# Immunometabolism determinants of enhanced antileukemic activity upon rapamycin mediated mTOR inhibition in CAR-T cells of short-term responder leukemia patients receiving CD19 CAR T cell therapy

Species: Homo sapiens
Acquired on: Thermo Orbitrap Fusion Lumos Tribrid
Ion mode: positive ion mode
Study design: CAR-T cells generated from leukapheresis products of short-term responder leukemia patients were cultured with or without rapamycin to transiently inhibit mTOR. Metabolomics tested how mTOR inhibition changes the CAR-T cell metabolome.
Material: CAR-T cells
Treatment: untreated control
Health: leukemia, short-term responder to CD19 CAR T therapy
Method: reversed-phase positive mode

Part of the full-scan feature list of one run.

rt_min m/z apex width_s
13.37 810.596 2.9e5 7
13.38 283.190 1.6e6 7
13.38 333.205 3.2e5 9
13.39 448.165 1.5e6 4
13.39 555.314 4.1e5 74
13.39 457.205 3.7e5 33
13.39 553.299 3.7e5 89
13.39 300.217 3.7e5 7
13.39 316.212 3.2e5 21
13.40 281.211 5.2e5 45
13.40 137.987 3.0e5 25
13.40 449.253 2.9e5 10
13.41 452.249 8.9e5 11
13.41 467.225 3.9e5 18
13.41 221.190 3.3e5 14
13.41 371.168 3.0e5 15
13.42 369.263 3.8e5 30
13.43 539.283 5.3e5 81
13.43 293.211 5.2e5 101
13.43 402.358 5.1e5 4
13.43 453.247 4.7e5 104
13.43 183.138 3.5e5 43
13.45 297.243 2.2e6 7
13.45 281.138 1.1e6 7
13.45 337.236 9.9e5 8
13.45 135.080 8.7e5 10
13.45 453.168 6.8e5 4
13.45 550.322 3.2e5 25
13.45 489.230 3.1e5 51
13.46 404.220 1.6e6 4
13.46 279.232 1.0e6 8
13.46 581.331 4.1e5 17
13.46 243.195 3.9e5 41
13.46 421.220 3.0e5 9
13.46 369.152 2.9e5 7
13.47 393.227 3.5e5 78
13.47 225.185 3.1e5 15
13.47 614.448 3.1e5 4
13.48 494.812 2.0e6 4
13.48 490.817 1.6e6 4
13.48 295.191 1.4e6 9
13.48 235.133 8.6e5 11
13.48 303.884 7.6e5 6
13.48 467.801 4.7e5 5
13.48 492.817 4.5e5 4
13.48 400.342 4.0e5 4
13.48 504.834 3.5e5 4
13.48 448.291 3.5e5 49
13.48 512.822 3.4e5 3
13.48 149.956 3.1e5 5
13.48 527.849 3.0e5 3
13.49 107.086 3.1e5 24
13.50 378.249 3.1e5 7
13.51 313.238 1.3e6 8
13.51 186.185 4.2e5 2
13.51 502.293 3.9e5 3
13.51 510.291 3.8e5 46
13.51 451.231 2.9e5 29
13.51 332.170 2.9e5 16
13.51 344.207 2.9e5 7
13.52 191.143 7.3e5 5
13.52 330.264 6.0e5 33
13.52 196.006 3.6e5 32
13.53 267.232 7.6e5 10
13.53 256.227 5.2e5 6
13.53 249.221 4.6e5 11
13.53 231.211 4.0e5 6
13.53 372.347 3.8e5 6
13.54 575.304 3.6e5 10
13.54 526.290 3.6e5 6
13.54 321.243 3.1e5 9
13.54 388.342 2.9e5 3
13.55 534.255 5.0e5 3
13.56 374.290 3.0e5 20
13.57 310.201 3.1e5 4
13.58 172.170 5.5e5 4
13.58 404.228 3.1e5 13
13.58 145.101 3.0e5 34
13.60 381.263 3.1e5 27
13.60 209.154 9.8e5 6
13.60 355.070 7.9e5 5
13.60 265.180 7.2e5 10
13.60 437.254 3.6e5 81
13.60 732.511 3.5e5 3
13.60 761.588 3.2e5 11
13.60 511.290 2.9e5 12
13.61 550.322 3.9e5 34
13.61 299.162 3.2e5 9
13.61 172.956 2.9e5 14
13.62 674.505 1.0e6 6
13.62 326.378 9.2e5 4
13.62 151.148 4.3e5 26
13.63 386.290 3.2e5 14
13.63 244.227 3.1e5 4
13.64 628.184 1.5e6 4
13.65 611.157 1.9e6 5
13.65 191.179 5.6e5 7
13.65 391.247 4.6e5 13
13.65 467.225 3.8e5 21
13.67 369.352 1.3e6 32
13.67 541.299 5.9e5 128
13.67 461.273 3.4e5 5
13.67 449.289 3.3e5 29
13.67 371.327 5.4e5 4
13.67 460.270 4.8e5 4
13.67 523.289 4.8e5 71
13.67 430.389 4.7e5 9
13.67 597.325 4.2e5 85
13.67 421.259 3.7e5 15
13.67 408.259 3.1e5 9
13.67 183.174 3.0e5 7
13.67 335.184 3.0e5 9
13.68 432.238 1.4e6 4
13.68 149.060 6.3e5 5
13.68 277.216 5.0e5 30
13.68 243.123 3.7e5 13
13.68 123.964 3.2e5 8
13.68 655.367 3.1e5 11
13.69 270.243 8.3e5 15
13.69 337.105 4.7e5 3
13.70 467.262 6.8e5 112
13.70 409.258 5.7e5 99
13.70 170.096 4.9e5 5
13.70 613.319 3.6e5 52
13.70 284.911 3.1e5 5
13.72 335.220 1.4e6 22
13.72 323.221 4.1e5 39
13.72 439.195 3.4e5 32
13.72 145.101 2.9e5 6
13.73 186.185 6.9e5 5
13.73 288.254 4.6e5 4
13.73 430.316 3.6e5 13
13.73 195.993 3.3e5 16
13.73 165.164 3.2e5 14
13.73 263.200 3.2e5 18
13.73 207.018 2.9e5 12
13.73 299.186 2.9e5 6
13.73 333.205 2.9e5 7
13.74 575.304 4.2e5 13
13.74 379.211 4.1e5 108
13.74 599.341 4.0e5 76
13.74 330.228 3.9e5 19
13.74 339.216 3.8e5 91
13.74 422.275 3.7e5 44
13.74 365.157 3.3e5 19
13.74 418.280 2.9e5 13
13.75 285.132 3.8e5 15
13.75 288.196 3.8e5 2
13.75 510.291 3.7e5 15
13.75 233.154 3.3e5 32
13.75 445.242 3.1e5 26
13.75 395.168 3.0e5 8
13.75 281.248 2.9e5 3
13.76 325.237 7.4e5 4
13.76 321.242 3.7e5 20
13.76 477.230 3.3e5 27
13.76 323.258 3.2e5 12
13.76 581.330 3.1e5 11
13.76 363.217 3.0e5 12
13.77 300.254 5.4e5 13
13.77 539.320 2.9e5 4
13.77 360.363 2.2e6 4
13.77 265.216 8.3e5 23
13.77 430.389 6.1e5 4
13.77 307.226 4.2e5 41
13.77 490.301 4.1e5 86
13.77 464.285 3.9e5 43
13.77 379.247 3.6e5 28
13.77 525.268 3.5e5 11
13.77 383.280 3.4e5 4
13.77 356.279 3.2e5 14
13.77 300.181 3.0e5 18
13.78 111.522 7.3e5 43
13.78 525.304 5.7e5 46
13.78 339.253 5.3e5 14
13.78 138.995 4.6e5 27
13.78 100.014 3.2e5 5
13.79 283.227 5.8e5 21
13.79 451.269 3.7e5 33
13.79 346.186 2.9e5 11
13.80 203.143 3.9e5 12
13.80 338.217 3.7e5 5
13.80 159.969 3.6e5 3
13.80 292.176 3.5e5 59
13.80 462.306 3.3e5 14
13.80 591.298 3.1e5 15
13.80 369.152 2.9e5 5
13.81 382.316 1.5e6 4
13.81 688.346 6.3e5 5
13.81 137.987 3.2e5 2
13.82 221.117 4.6e5 26
13.82 446.275 4.3e5 52
13.82 459.257 4.2e5 96
13.82 103.075 3.9e5 3
13.82 384.311 3.5e5 14
13.83 312.363 7.4e5 5
13.83 370.355 3.5e5 11
13.83 199.096 3.3e5 7
13.84 353.269 6.0e5 12
13.84 407.279 4.0e5 3
13.84 495.296 3.3e5 25
13.84 379.173 3.3e5 9
13.84 364.197 3.1e5 3
13.84 226.180 3.1e5 13
13.85 384.296 7.0e5 5
13.86 615.335 4.4e5 72
13.86 631.330 3.0e5 9
13.87 664.346 1.9e6 5
13.87 348.238 3.4e5 14
13.88 297.083 1.8e6 4
13.88 299.062 6.0e5 5
13.88 287.148 3.5e5 12
13.89 248.059 4.4e5 2
13.89 225.149 3.9e5 19
13.89 277.216 3.9e5 17
13.89 583.346 3.7e5 21
13.89 421.259 3.5e5 11
13.89 432.296 3.3e5 8
13.89 444.332 3.2e5 13
13.89 185.117 3.0e5 4
13.89 507.330 3.0e5 7
13.90 494.207 6.7e5 4
13.90 400.379 5.3e5 5
13.90 189.127 2.9e5 11
13.91 374.290 3.6e5 16
13.91 444.296 3.4e5 7
13.91 581.331 3.2e5 8
13.92 241.178 6.1e5 4
13.92 365.268 3.7e5 6
13.92 457.205 3.3e5 4
13.93 236.222 2.0e6 4
13.93 281.248 3.7e5 13
13.93 444.228 3.1e5 10
13.93 145.101 2.9e5 7
13.94 407.279 3.5e5 11
13.94 518.332 3.3e5 14
13.94 405.263 3.3e5 5
13.94 100.014 3.1e5 7
13.95 407.242 5.2e5 40
13.95 383.279 3.9e5 9
13.96 325.201 1.6e6 6
13.96 400.306 3.4e5 5
13.97 222.149 3.9e5 4
13.97 539.320 3.8e5 19
13.97 363.252 3.5e5 11
13.97 107.085 3.2e5 4
13.98 327.253 8.5e5 8
13.98 349.236 8.3e5 7
13.98 481.279 5.2e5 84
13.98 323.258 5.2e5 12
13.98 309.243 4.3e5 14
13.98 372.311 3.9e5 8
13.98 421.221 3.8e5 10
13.98 344.207 3.2e5 15
13.98 533.257 3.1e5 11
13.99 178.123 4.4e5 48
13.99 471.258 3.4e5 8
13.99 175.148 3.3e5 4
13.99 388.269 3.1e5 5
13.99 286.165 2.9e5 9
14.00 458.421 1.3e6 7
14.00 690.362 6.6e5 4
14.00 483.294 4.7e5 76
14.00 753.562 2.9e5 7
14.01 385.274 7.3e5 4
14.01 237.222 4.5e5 2
14.01 194.118 3.7e5 8
14.01 153.127 3.2e5 111
14.01 395.279 3.2e5 8
14.01 191.143 3.0e5 7
14.01 409.295 2.9e5 6
14.02 555.315 4.7e5 24
14.03 255.232 8.7e5 8
14.03 256.154 3.1e5 9
14.04 327.078 1.2e6 5
14.04 515.246 4.8e5 19
14.04 184.112 4.2e5 2
14.04 423.274 4.1e5 53
14.04 495.296 3.7e5 4
14.04 392.264 3.7e5 14
14.04 418.280 3.6e5 17
14.04 165.127 3.3e5 18
14.04 330.228 3.1e5 6
14.04 372.275 3.0e5 7
14.05 569.294 3.3e5 11
14.05 433.294 3.2e5 7
14.05 468.281 3.1e5 7
14.05 346.186 3.1e5 8
14.06 237.112 3.4e5 13
14.06 812.615 3.2e5 6
14.06 430.317 3.1e5 4
14.07 361.274 1.8e6 4
14.07 239.201 3.9e5 5
14.07 391.284 3.9e5 11
14.07 330.191 3.2e5 33
14.07 446.275 3.2e5 13
14.07 811.669 3.0e5 4
14.08 116.053 1.0e6 129
14.08 524.274 7.1e5 4
14.08 345.152 5.6e5 116
14.08 457.205 5.1e5 25
14.08 467.300 4.7e5 32
14.08 515.283 4.7e5 126
14.08 100.013 4.1e5 8
14.08 465.284 4.0e5 62
14.08 439.269 3.8e5 51
14.08 359.206 3.5e5 6
14.08 393.300 3.2e5 6
14.08 349.274 3.1e5 7
14.08 365.268 2.9e5 4
14.09 716.341 4.5e5 3
14.10 342.300 6.2e5 8
14.10 319.225 4.8e5 7
14.10 314.269 4.5e5 13
14.10 416.265 3.8e5 82
14.10 285.132 3.7e5 18
14.10 304.212 3.3e5 10
14.10 725.522 3.1e5 9
14.11 279.232 2.1e6 7
14.11 690.362 3.4e5 4
14.11 599.341 3.2e5 6
14.12 328.248 3.3e5 5
14.13 393.263 5.0e5 59
14.13 388.306 4.9e5 13
14.13 534.327 3.8e5 69
14.13 745.558 3.5e5 7
14.13 287.148 3.1e5 19
14.14 790.588 9.0e5 6
14.14 321.242 5.3e5 43
14.14 299.186 3.6e5 25
14.14 320.171 3.6e5 29
14.14 343.211 3.5e5 107
14.14 151.087 3.2e5 13
14.14 315.180 3.0e5 14
14.15 692.341 1.4e6 5
14.15 473.236 6.6e5 75
14.15 413.179 4.8e5 36
14.15 766.574 4.6e5 18
14.15 479.263 4.2e5 5
14.15 195.174 3.9e5 4
14.15 449.289 3.6e5 11
14.15 523.326 3.3e5 6
14.16 575.304 4.4e5 24
14.16 429.210 4.2e5 21
14.16 136.112 3.8e5 53
14.17 286.238 5.3e5 3
14.17 785.653 4.1e5 3
14.17 309.243 3.7e5 4
14.17 832.584 3.5e5 19
14.17 376.197 3.3e5 8
14.17 462.306 3.3e5 6
14.17 339.271 3.3e5 14
14.17 138.099 3.2e5 9
14.17 423.311 2.9e5 4
14.18 253.216 9.0e5 9
14.18 367.284 4.8e5 5
14.18 349.200 3.8e5 13
14.18 100.014 3.7e5 11
14.18 155.070 3.3e5 14
14.18 311.258 2.9e5 5
14.19 115.964 7.0e5 171
14.19 703.508 5.2e5 9
14.19 725.557 4.8e5 76
14.19 321.169 3.9e5 13
14.19 339.216 3.5e5 7
14.19 256.154 3.4e5 8
14.19 370.295 3.3e5 8
14.19 285.206 3.1e5 10
14.19 553.299 3.0e5 6
14.20 387.290 7.0e5 4
14.20 295.116 6.2e5 44
14.20 513.267 6.0e5 178
14.20 474.415 5.5e5 3
14.20 435.309 4.7e5 26
14.20 510.291 4.1e5 15
14.20 477.230 4.0e5 51
14.20 407.242 3.5e5 5
14.20 225.222 3.5e5 3
14.21 267.172 1.6e6 5
14.21 399.238 5.0e5 70
14.21 421.260 3.6e5 10
14.21 459.258 3.4e5 14
14.21 229.144 3.3e5 7
14.21 263.164 3.2e5 5
14.21 381.300 2.9e5 4
14.22 681.996 4.6e5 12
14.22 534.327 4.0e5 2
14.23 204.138 1.2e6 4
14.23 813.684 1.1e6 79
14.23 249.185 6.8e5 6
14.23 453.210 4.6e5 150
14.23 367.248 4.1e5 85
14.23 451.269 3.6e5 12
14.23 495.330 3.5e5 6
14.23 107.085 3.1e5 7
14.24 241.216 7.1e5 9
14.24 531.408 6.9e5 29
14.24 335.258 4.8e5 45
14.24 351.253 4.5e5 52
14.24 277.216 3.9e5 13
